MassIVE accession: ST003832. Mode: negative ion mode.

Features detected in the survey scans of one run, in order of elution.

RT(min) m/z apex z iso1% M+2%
19.15 586.704 1.4e5 - - -
19.15 82.975 1.2e5 - - -
19.15 180.953 1.1e5 - - -
19.15 200.942 9.4e4 - - -
19.15 708.645 7.1e4 - - -
19.17 344.824 2.4e5 - - -
19.17 442.783 6.9e4 - - -
19.18 398.793 5.2e5 - - -
19.18 480.738 3.6e5 1 8 37
19.18 320.844 3.5e5 1 5 -
19.18 520.731 1.5e5 - - -
19.18 400.791 1.4e5 - - -
19.18 602.677 1.2e5 - - -
19.18 564.722 8.3e4 - - -
19.18 282.888 5.1e4 - - -
19.18 196.907 4.7e4 - - -
19.18 724.619 4.5e4 - - -
19.18 846.560 4.4e4 - - -
19.18 404.827 4.3e4 - - -
19.20 277.858 4.9e4 - - -
19.20 536.704 1.0e5 - - -
19.20 702.637 4.6e4 - - -
19.20 862.533 4.4e4 - - -
19.22 604.676 4.4e4 - - -
19.23 740.592 5.5e4 - - -
19.23 582.694 4.5e4 - - -
19.25 538.702 4.5e4 - - -
19.26 278.852 3.9e5 - - -
19.26 200.904 3.2e5 - - -
19.26 360.798 3.1e5 1 4 -
19.26 119.002 2.7e5 - - -
19.26 162.948 2.2e5 - - -
19.26 420.801 1.4e5 - - -
19.26 237.865 1.3e5 - - -
19.26 580.696 9.9e4 - - -
19.26 260.906 9.3e4 - - -
19.26 238.865 8.1e4 - - -
19.26 460.755 7.2e4 - - -
19.26 114.980 6.1e4 - - -
19.26 322.842 5.7e4 - - -
19.26 620.652 5.4e4 - - -
19.26 878.507 4.5e4 - - -
19.26 96.989 4.4e4 - - -
19.26 718.611 4.1e4 - - -
19.28 618.654 1.1e5 - - -
19.28 141.974 1.7e5 - - -
19.28 498.710 1.3e5 - - -
19.28 458.757 1.3e5 - - -
19.28 196.927 6.9e4 - - -
19.28 216.916 5.5e4 - - -
19.28 318.865 5.1e4 - - -
19.30 416.765 1.4e5 - - -
19.31 74.968 1.7e5 - - -
19.31 596.670 1.1e5 - - -
19.31 552.678 6.8e4 - - -
19.31 210.882 6.4e4 - - -
19.31 636.625 5.2e4 - - -
19.31 199.909 5.0e4 - - -
19.31 116.993 4.4e4 - - -
19.31 756.568 4.3e4 - - -
19.31 134.048 4.3e4 - - -
19.33 414.767 4.0e5 - - -
19.33 294.826 3.3e5 - - -
19.33 496.712 3.0e5 1 6 -
19.33 336.818 5.6e5 1 4 30
19.33 129.020 5.5e5 - - -
19.33 99.009 4.5e5 - - -
19.33 111.009 3.8e5 - - -
19.33 376.772 2.0e5 - - -
19.33 436.775 2.0e5 1 5 39
19.33 97.984 1.9e5 - - -
19.33 430.741 1.9e5 1 6 42
19.33 177.932 1.6e5 - - -
19.33 298.862 1.4e5 - - -
19.33 474.731 9.0e4 - - -
19.33 118.964 7.6e4 - - -
19.33 598.668 6.3e4 - - -
19.33 116.955 6.1e4 - - -
19.33 476.729 5.4e4 - - -
19.33 190.036 5.3e4 - - -
19.33 158.970 5.0e4 - - -
19.33 116.956 4.7e4 - - -
19.33 536.730 4.7e4 - - -
19.33 359.804 4.2e4 - - -
19.36 512.686 1.4e5 1 6 52
19.36 634.627 7.7e4 1 19 -
19.38 116.963 5.1e4 - - -
19.41 326.852 5.1e5 - - -
19.41 162.960 4.5e5 - - -
19.41 188.940 2.9e5 - - -
19.41 310.878 2.7e5 - - -
19.41 366.845 1.7e5 - - -
19.41 448.791 1.5e5 - - -
19.41 504.756 8.2e4 - - -
19.41 384.817 6.9e4 - - -
19.41 328.850 6.5e4 - - -
19.44 612.646 5.4e4 - - -
19.49 117.019 4.8e5 - - -
19.49 99.009 4.2e5 - - -
19.56 134.048 4.6e4 - - -
19.58 244.906 3.3e5 - - -
19.58 326.852 2.5e5 - - -
19.58 310.878 2.0e5 - - -
19.58 366.845 1.4e5 - - -
19.58 448.791 1.3e5 - - -
19.58 504.757 4.6e4 - - -
19.64 100.986 4.9e5 - - -
19.77 99.009 3.9e5 - - -
19.80 586.704 4.4e4 - - -
19.93 94.993 2.4e5 - - -
